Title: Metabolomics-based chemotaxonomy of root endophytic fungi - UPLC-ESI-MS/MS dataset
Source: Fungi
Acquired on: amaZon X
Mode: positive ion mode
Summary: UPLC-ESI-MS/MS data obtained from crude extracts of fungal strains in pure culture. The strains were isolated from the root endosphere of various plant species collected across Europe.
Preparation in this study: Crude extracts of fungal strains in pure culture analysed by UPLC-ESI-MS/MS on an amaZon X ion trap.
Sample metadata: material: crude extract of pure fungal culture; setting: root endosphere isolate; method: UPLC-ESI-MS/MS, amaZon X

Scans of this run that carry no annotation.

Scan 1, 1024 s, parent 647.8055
263.9886:6 272.8972:14 273.0925:5 283.0909:4 290.9935:37 309.1144:5 329.0109:25 331.0221:15 347.0844:68 348.1769:7 384.9708:38 385.1159:7 385.8967:9 422.8046:48 440.7104:12 441.0634:100 441.9795:12 457.8971:5 474.1187:19 565.0849:8 566.3963:11 591.1654:23 591.3658:22 592.4245:53 601.0533:24 630.4924:6

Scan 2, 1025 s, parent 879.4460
263.0530:5 385.2732:4 507.2393:4 575.2194:9 575.4984:6 576.5345:7 578.4785:7 595.3951:23 596.4357:11 597.3833:100 598.4163:46 599.3688:55 599.5481:7 600.4461:18 601.4780:17 602.3417:5 621.3780:41 622.4018:19 623.3943:61 624.4345:18 625.3884:9 859.6469:7

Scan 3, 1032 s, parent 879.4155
305.0218:8 341.1153:8 371.2101:19 439.1781:9 464.3965:8 467.0844:16 543.3032:9 563.4591:8 574.4913:14 595.3840:11 595.5569:10 596.3969:11 597.3930:100 598.3700:16 599.4450:62 603.4280:9 621.3669:15 623.3563:58 624.4600:19 629.2408:10 635.4932:11 655.3968:9 657.3973:10 659.5847:10 709.4907:15 747.6154:9 768.6478:9 780.6731:15 781.6445:11 806.3352:11 835.6781:13 859.6381:37 859.8510:9 861.8658:9 863.4006:15 877.6470:11

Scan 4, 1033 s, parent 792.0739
709.2860:100 710.2822:60 711.3209:56 712.2726:8
